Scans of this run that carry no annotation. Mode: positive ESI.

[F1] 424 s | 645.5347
mz	rel. int. (%)
643.471	8
643.439	8
522.517	21
521.510	52
520.507	97
519.492	13
518.495	37
504.496	8
503.499	48
502.496	100
501.485	17
500.477	39
342.198	9
341.198	28
339.184	9
327.219	23
325.199	14
280.250	32
265.259	19
264.254	92
262.237	27
95.053	8

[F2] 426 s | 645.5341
mz	rel. int. (%)
643.429	16
522.519	12
521.508	41
520.506	95
519.493	11
518.489	35
503.498	31
502.494	100
501.485	9
500.479	27
343.208	14
343.180	10
342.204	14
341.199	43
327.218	26
326.207	13
325.204	32
280.248	37
265.255	13
264.254	75
262.238	16
135.089	8

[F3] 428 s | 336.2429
mz	rel. int. (%)
336.243	58
225.114	12
224.110	100
195.069	8
152.081	2

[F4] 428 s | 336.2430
mz	rel. int. (%)
336.243	40
225.114	11
224.111	100
195.069	8
152.082	5

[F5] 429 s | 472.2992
mz	rel. int. (%)
472.301	100
455.344	5
437.334	6
419.327	7
413.280	29
412.276	82
375.244	4
369.346	9
315.220	8
312.287	8
311.286	4
237.149	4
171.094	9
157.078	6
147.089	6
145.075	8
121.073	4
119.057	4
111.085	5
105.039	4
97.069	11
95.052	4

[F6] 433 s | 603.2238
mz	rel. int. (%)
603.223	100
548.206	4
544.208	14
543.201	10
530.189	6
529.195	12
528.209	32
527.205	88
526.193	12
525.189	6
521.213	4
520.205	12
516.209	5
501.221	10
500.213	32
499.207	76
498.203	61
497.193	5
488.213	5
483.214	11
482.205	5
472.217	4

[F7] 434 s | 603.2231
mz	rel. int. (%)
603.224	100
546.224	4
545.218	7
544.204	12
543.200	10
531.190	5
530.200	6
529.217	17
528.208	30
527.205	76
526.199	14
525.190	6
520.209	7
502.229	4
501.222	14
500.214	36
499.209	65
498.202	51
484.216	4
484.180	7
483.215	6
482.208	5

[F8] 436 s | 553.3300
mz	rel. int. (%)
553.329	87
319.194	36
263.128	33
237.147	27
225.146	28
223.130	31
221.113	41
211.130	100
209.112	31
207.096	30
199.126	28
197.114	54
196.103	43
195.095	42
183.097	27
181.079	27
171.093	36
169.077	30
157.076	37
143.060	29
133.073	41
121.073	29

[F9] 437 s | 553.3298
mz	rel. int. (%)
553.330	82
319.193	30
263.128	41
237.147	41
225.144	45
221.115	36
211.128	100
209.112	31
197.113	51
196.102	51
195.095	45
181.078	29
173.110	30
171.094	88
169.079	45
159.091	33
157.075	64
145.075	37
133.074	51
121.071	41
121.036	32
105.038	39

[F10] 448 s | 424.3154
mz	rel. int. (%)
424.317	100
422.298	2
421.251	1
410.293	1
409.292	2
367.176	2
361.322	5
360.315	15
310.122	1
309.117	1
276.218	1
220.150	6
206.134	3
178.099	4
171.045	1
169.051	1
153.029	3
150.064	4
136.046	8
125.031	1
98.953	1
93.991	1

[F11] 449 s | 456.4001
mz	rel. int. (%)
456.401	100
454.283	3
398.325	5
397.324	16
313.298	1
295.288	2
145.081	2
144.076	9
137.107	1
136.904	2
85.998	4
85.066	2
84.994	67

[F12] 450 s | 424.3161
mz	rel. int. (%)
424.315	100
422.300	10
368.177	2
367.178	6
361.317	2
360.314	17
346.294	3
318.272	2
290.237	2
276.213	3
248.181	2
220.149	5
206.135	2
178.097	2
164.078	2
152.168	2
151.072	2
150.064	10
148.048	2
137.050	2
136.045	12
98.950	2

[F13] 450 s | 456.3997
mz	rel. int. (%)
456.400	100
399.329	2
398.329	5
397.323	21
313.300	2
295.291	5
144.077	12
85.998	5
84.994	78

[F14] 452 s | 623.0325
mz	rel. int. (%)
623.032	100
558.015	32
541.007	13
540.004	100
478.981	4
477.985	36
475.990	21
457.977	6
455.985	16
415.967	10
413.970	14
393.963	19
373.957	5
351.951	8
331.943	9
290.917	4
289.930	6

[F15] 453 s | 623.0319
mz	rel. int. (%)
623.031	100
558.015	26
541.007	10
540.004	80
477.986	27
475.988	14
457.977	5
455.982	18
415.966	9
413.971	10
393.962	18
353.946	4
351.950	6
331.943	9
289.930	4

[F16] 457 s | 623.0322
mz	rel. int. (%)
623.031	100
558.015	28
541.005	7
540.003	80
477.985	31
475.990	18
457.979	4
455.982	14
415.966	10
413.969	9
393.963	15
351.948	6
331.945	8
289.931	6

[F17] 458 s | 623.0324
mz	rel. int. (%)
623.032	100
558.014	25
541.005	10
540.004	83
477.986	32
475.990	18
457.981	4
455.982	15
415.966	10
413.969	12
395.956	4
393.963	15
353.946	5
351.951	5
331.945	8
329.948	4
290.913	4
289.929	5

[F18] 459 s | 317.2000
mz	rel. int. (%)
185.111	39
183.095	44
175.090	63
173.110	60
163.051	36
161.074	59
159.093	73
157.077	51
155.061	37
149.072	43
147.091	37
147.053	39
145.075	61
143.059	46
135.090	38
135.053	40
133.074	91
131.057	35
121.073	44
119.057	65
107.055	68
105.038	100

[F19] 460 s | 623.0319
mz	rel. int. (%)
623.032	100
559.021	4
558.016	24
541.007	9
540.004	76
477.985	31
475.989	14
457.979	5
455.983	15
415.966	12
413.970	10
395.960	4
393.964	16
351.949	6
331.943	11
289.931	4

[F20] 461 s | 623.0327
mz	rel. int. (%)
623.032	100
558.015	27
541.007	9
540.005	86
478.985	4
477.986	33
475.989	17
457.980	4
455.983	16
415.966	12
413.971	12
395.959	4
393.963	19
351.952	6
333.939	4
331.944	10
290.913	4
289.930	5

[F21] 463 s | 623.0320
mz	rel. int. (%)
623.032	100
558.015	27
541.007	10
540.005	91
478.984	4
477.985	35
475.990	19
457.977	6
455.984	18
415.966	10
413.970	11
395.960	4
393.964	21
351.950	8
333.940	4
331.945	10
291.927	4
289.929	5

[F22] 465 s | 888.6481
mz	rel. int. (%)
888.648	100
886.620	6
885.536	4
871.639	3
870.648	10
701.609	8
587.549	9
544.316	5
521.512	13
520.507	38
518.492	4
511.396	9
510.389	23
503.501	6
502.491	7
483.361	9
482.358	32
397.236	4
368.041	9
264.254	8
184.051	43
104.076	49

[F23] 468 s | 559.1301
mz	rel. int. (%)
559.129	100
556.353	1
503.341	1
467.395	1
464.354	1
457.296	1
361.013	1
357.058	1
343.184	1
303.042	1
301.043	1
299.054	1
286.990	1
281.037	1
267.982	1
226.028	1
225.025	1
197.106	1
85.065	1

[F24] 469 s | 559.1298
mz	rel. int. (%)
559.129	100
557.400	1
557.355	2
556.351	2
457.292	2
357.195	1
357.058	1
343.198	2
341.193	1
301.049	1
227.022	1
107.054	1

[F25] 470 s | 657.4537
mz	rel. int. (%)
657.454	100
655.570	18
655.403	23
654.567	26
654.419	4
534.495	5
517.510	4
359.211	4
357.187	9
356.213	5
356.182	4
355.215	8
355.179	21
353.201	5
342.201	12
341.198	54
340.187	17
339.245	10
339.181	18
327.214	6
325.194	8
84.992	6

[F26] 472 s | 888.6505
mz	rel. int. (%)
888.653	100
886.619	5
871.641	5
870.637	9
759.531	6
702.619	4
701.614	8
521.510	12
520.507	26
518.484	10
511.390	7
510.389	28
503.500	7
502.492	16
483.361	11
482.357	27
368.042	10
264.256	4
184.052	28
105.081	4
104.076	33
86.063	7

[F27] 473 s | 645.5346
mz	rel. int. (%)
643.435	35
642.429	13
523.525	13
522.520	39
521.511	31
520.505	96
519.493	21
518.489	55
503.498	45
502.495	100
501.482	17
500.480	62
341.198	20
339.175	10
327.218	26
325.202	12
281.252	14
280.252	46
265.258	20
264.253	85
263.244	11
262.238	38

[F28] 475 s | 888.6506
mz	rel. int. (%)
888.650	100
886.624	5
871.639	6
870.638	7
818.612	5
701.610	10
572.358	4
522.519	4
521.511	15
520.508	35
518.488	8
511.398	7
510.390	29
503.495	4
502.492	11
483.359	7
482.356	29
368.040	7
350.026	4
305.972	5
184.052	28
104.075	43

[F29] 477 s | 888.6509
mz	rel. int. (%)
888.652	100
871.642	6
870.644	9
818.604	4
702.608	6
701.615	9
587.554	6
521.510	11
520.504	31
518.494	4
511.397	7
510.386	23
503.496	5
502.495	8
483.358	6
482.357	26
464.344	5
368.040	7
350.028	5
264.255	4
184.052	28
104.075	54

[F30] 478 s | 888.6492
mz	rel. int. (%)
888.655	100
871.642	8
870.635	13
759.534	6
702.610	7
701.617	9
587.546	5
572.347	6
557.213	5
521.511	12
520.504	28
518.486	8
511.397	10
510.388	28
502.496	15
483.362	12
482.358	38
368.045	12
350.035	6
207.981	6
184.052	35
104.076	56

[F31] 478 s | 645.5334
mz	rel. int. (%)
643.433	22
642.417	9
523.524	13
522.521	62
521.507	47
520.505	100
519.498	18
518.491	61
504.503	11
503.498	38
502.495	73
501.480	21
500.479	54
341.199	19
339.180	10
327.217	11
325.202	12
280.250	44
265.257	11
264.255	74
263.243	10
262.237	39

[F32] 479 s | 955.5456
mz	rel. int. (%)
955.545	100
901.578	1
794.503	1
793.485	2
681.336	2
680.336	6
679.330	10
517.273	1
390.021	1
333.235	2
184.052	1

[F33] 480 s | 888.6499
mz	rel. int. (%)
888.648	100
886.620	9
871.657	5
870.643	10
702.610	7
701.614	12
572.347	7
544.315	5
521.516	8
520.507	30
511.389	8
510.391	26
502.493	9
500.478	7
492.379	5
483.358	6
482.357	20
368.039	9
280.252	4
264.253	6
184.052	35
104.076	44

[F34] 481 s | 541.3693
mz	rel. int. (%)
541.369	100
369.315	1
368.317	2
367.312	3
311.287	1
283.244	1
265.253	1
264.256	3
256.249	2
200.930	2
171.096	1
145.078	1
139.046	1
119.060	2

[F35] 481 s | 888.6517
mz	rel. int. (%)
888.648	100
886.620	5
871.641	5
870.634	8
702.609	5
701.613	11
521.507	8
520.504	19
519.494	4
518.491	6
511.395	9
510.391	24
502.497	10
492.376	5
483.356	11
482.358	26
368.043	7
350.032	4
280.248	4
184.052	27
104.076	35
86.062	4

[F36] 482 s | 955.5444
mz	rel. int. (%)
955.545	100
953.551	1
918.545	1
912.636	1
820.610	1
818.598	1
759.530	1
706.349	1
705.342	5
679.330	1
655.375	1
654.326	3
653.313	7
541.365	2
420.228	1
390.024	3
355.173	1
327.215	1
325.202	2
324.197	1
184.051	3
104.076	1

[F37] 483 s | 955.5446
mz	rel. int. (%)
955.543	100
953.594	1
951.624	2
918.576	2
819.620	2
818.609	3
793.493	2
731.507	2
705.357	3
679.343	2
667.595	2
661.573	1
654.330	1
653.310	8
543.368	2
542.371	4
541.371	3
518.506	2
451.254	3
390.024	4
307.217	1
184.053	4

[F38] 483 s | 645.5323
mz	rel. int. (%)
643.426	31
642.429	11
523.521	9
522.519	58
521.509	37
520.505	97
519.494	29
518.493	60
504.502	13
503.498	27
502.495	100
501.480	20
500.480	44
341.201	10
327.219	12
325.203	12
281.250	10
280.249	40
265.259	21
264.253	71
262.238	41
126.002	8

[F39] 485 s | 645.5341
mz	rel. int. (%)
643.430	24
642.427	11
523.523	12
522.519	64
521.512	40
520.505	99
519.491	12
518.490	60
503.499	41
502.493	100
501.480	23
500.482	56
343.216	9
341.199	21
327.220	11
281.251	12
280.250	40
265.258	14
264.253	79
263.241	10
262.238	33
256.250	11

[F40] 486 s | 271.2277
mz	rel. int. (%)
271.227	37
215.161	38
201.144	37
189.144	41
175.126	45
161.108	57
159.093	59
149.107	63
147.091	76
145.075	61
135.091	27
133.074	78
131.058	67
123.088	40
121.072	56
119.056	90
107.054	100
105.038	88
95.052	54
93.037	61
91.021	33
81.035	37

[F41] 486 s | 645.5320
mz	rel. int. (%)
643.435	33
642.422	12
523.523	23
522.521	64
521.511	35
520.505	100
519.494	21
518.490	58
504.501	13
503.499	32
502.495	95
501.480	20
500.478	64
341.199	17
327.222	14
325.200	8
280.249	46
265.255	18
264.253	91
262.238	54
256.249	8
95.054	9

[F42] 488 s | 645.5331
mz	rel. int. (%)
643.428	25
523.522	19
522.520	64
521.509	37
520.507	81
519.491	23
518.490	52
503.498	38
502.493	100
501.481	13
500.480	64
341.200	12
327.220	7
325.202	9
281.252	11
280.250	52
265.256	13
264.254	55
263.242	8
262.239	33
135.089	10
95.052	10

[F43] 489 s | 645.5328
mz	rel. int. (%)
643.438	24
642.426	9
523.522	11
522.522	50
521.508	34
520.503	90
519.491	13
518.489	64
503.496	38
502.497	100
501.483	17
500.481	60
341.201	12
327.221	16
325.203	12
281.255	14
280.249	53
265.257	17
264.254	84
263.242	12
262.238	43
95.054	8

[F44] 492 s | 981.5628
mz	rel. int. (%)
981.562	100
979.683	1
979.564	1
978.623	1
819.513	1
706.362	1
705.351	3
681.327	1
680.328	2
679.328	6
505.329	1
405.125	1
371.204	1
365.096	1
334.240	1
333.230	1
286.979	1
185.053	1
184.052	1

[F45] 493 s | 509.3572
mz	rel. int. (%)
509.360	100
507.372	7
451.245	6
357.199	5
357.148	5
339.186	4
303.813	5
283.253	6
235.000	5
223.005	4
198.982	5
184.865	4
149.105	4

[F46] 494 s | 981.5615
mz	rel. int. (%)
981.561	100
820.503	1
819.502	2
706.355	2
705.352	5
681.337	1
680.337	3
679.332	8
405.125	1
347.091	1
333.232	1
184.053	1

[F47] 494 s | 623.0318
mz	rel. int. (%)
623.032	100
558.015	25
541.010	8
540.005	78
477.985	27
475.990	18
457.981	4
455.982	15
415.966	10
413.971	8
393.964	15
353.947	4
351.951	5
331.946	7
289.932	5

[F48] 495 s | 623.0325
mz	rel. int. (%)
623.031	100
558.016	31
541.007	9
540.003	89
478.986	4
477.985	35
475.989	19
457.979	7
455.982	17
415.966	14
413.971	13
395.961	4
393.963	20
373.955	4
353.948	4
351.953	7
331.944	12
291.925	4
290.914	4
289.931	7
269.923	4

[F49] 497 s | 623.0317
mz	rel. int. (%)
623.032	100
558.014	27
541.005	9
540.004	82
477.985	33
475.991	18
457.979	6
455.985	16
415.967	12
413.971	10
395.958	4
393.962	16
353.945	4
351.951	7
331.944	8
309.207	4
289.928	5

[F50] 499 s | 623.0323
mz	rel. int. (%)
623.031	100
558.014	26
541.005	7
540.004	86
477.986	29
475.989	22
457.980	6
455.981	19
415.964	13
413.970	13
393.963	19
351.952	6
331.944	9
291.925	4
289.929	8
269.923	4
125.962	4

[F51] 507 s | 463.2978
mz	rel. int. (%)
463.297	100
377.214	7
352.169	4
351.166	10
350.036	4
300.044	6
299.057	6
184.867	7
141.025	6
119.055	5
90.940	6

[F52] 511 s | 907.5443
mz	rel. int. (%)
907.543	100
905.758	2
905.591	3
904.588	5
893.612	3
892.606	2
852.560	5
851.552	12
723.607	3
709.516	4
659.356	4
651.291	3
587.539	3
538.529	6
518.491	2
473.296	4
445.265	3
423.224	3
390.025	8
287.224	2
207.979	5
104.075	15

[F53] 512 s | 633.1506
mz	rel. int. (%)
633.151	100
631.456	2
630.418	1
598.396	1
505.473	3
487.466	1
486.463	1
357.060	3
356.058	2
355.061	2
325.202	1
321.168	1
301.049	1
293.157	1
286.992	1
285.992	1
283.029	1
266.230	1
266.121	1
262.237	1
225.045	1
161.108	1

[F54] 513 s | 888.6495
mz	rel. int. (%)
888.652	100
886.614	6
885.703	5
870.642	12
702.611	7
701.608	26
683.589	9
590.356	6
544.313	6
521.513	7
520.506	18
518.486	7
511.393	10
510.388	31
489.246	13
483.360	13
482.356	31
419.247	7
405.281	5
375.284	5
184.051	37
104.076	54

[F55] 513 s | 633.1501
mz	rel. int. (%)
633.151	100
631.464	2
631.420	3
630.448	4
505.480	3
504.474	2
487.472	3
486.464	2
357.054	3
327.212	2
326.201	2
325.204	3
321.173	3
263.240	2
262.239	4
248.112	2
225.042	2
183.093	2
177.068	2
175.086	2
149.070	2
107.054	2

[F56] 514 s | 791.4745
mz	rel. int. (%)
791.472	53
789.545	3
788.571	3
733.511	4
732.508	4
731.498	9
607.503	6
518.275	3
517.274	11
516.261	4
515.259	11
333.233	2
185.055	2
184.052	100
146.957	4
86.062	2

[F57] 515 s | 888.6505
mz	rel. int. (%)
888.651	100
886.639	7
870.639	7
818.603	7
702.618	8
701.614	20
685.619	5
572.349	4
521.513	6
520.508	19
518.487	6
511.388	8
510.388	27
502.486	8
492.375	5
483.361	10
482.358	36
375.283	4
368.038	6
207.979	5
184.052	29
104.076	41

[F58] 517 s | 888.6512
mz	rel. int. (%)
888.651	100
886.624	6
871.647	9
870.630	7
818.607	5
702.620	11
701.608	18
683.602	6
544.310	7
521.509	6
520.505	15
518.498	7
511.392	6
510.389	23
502.502	5
483.362	7
482.358	30
464.348	5
375.279	6
368.040	6
184.051	30
104.076	49

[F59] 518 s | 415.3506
mz	rel. int. (%)
415.350	100
398.342	13
397.336	20
379.327	12
289.233	6
233.208	5
211.129	5
201.141	7
199.129	7
191.161	6
185.109	8
184.049	8
175.089	21
163.091	5
159.090	21
157.078	8
147.090	5
121.071	6
119.054	7
109.069	6
107.054	7
95.052	7

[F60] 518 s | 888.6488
mz	rel. int. (%)
888.650	100
886.628	6
885.715	7
885.541	6
870.639	9
818.614	6
702.611	9
701.619	13
685.607	4
572.339	4
544.309	5
520.503	12
518.485	4
512.403	5
511.390	11
510.390	22
483.360	6
482.356	31
368.044	8
207.979	9
184.052	36
104.076	58

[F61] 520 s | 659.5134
mz	rel. int. (%)
656.578	8
641.507	6
536.499	8
535.487	44
534.487	100
518.481	9
517.477	34
516.475	94
486.459	14
357.192	12
356.186	15
355.181	7
350.295	9
341.199	12
326.205	7
325.200	8
296.246	20
292.248	9
278.236	8
263.240	18
262.237	74
119.057	9

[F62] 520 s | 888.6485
mz	rel. int. (%)
888.651	100
886.626	7
871.640	6
870.641	7
702.620	7
701.613	20
683.604	7
544.310	7
521.513	5
520.507	13
518.487	8
511.394	8
510.389	24
502.496	6
483.359	9
482.356	37
375.281	6
305.967	7
207.978	7
184.052	36
105.080	5
104.075	58

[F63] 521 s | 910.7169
mz	rel. int. (%)
910.718	100
908.781	3
908.703	3
908.611	2
907.615	2
853.577	2
852.565	4
851.564	10
827.596	3
768.590	2
723.582	2
668.602	2
667.618	2
548.540	5
520.511	2
518.496	2
510.387	5
484.279	2
390.023	5
184.050	5
132.076	6
104.076	17

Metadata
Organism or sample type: Sarcophyton glaucum
MS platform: maXis
This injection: strain: S. glaucum clade F; setting: Short Drop-Off, outer slope; extract: dichloromethane-methanol (1:1); method: C18 reverse phase, ESI positive, maXis; latitude and longitude as deposited: 7.26 N, 134.52 E; material: soft coral crude extract
Dataset: Sarcophyton coral samples from Palau
Accession: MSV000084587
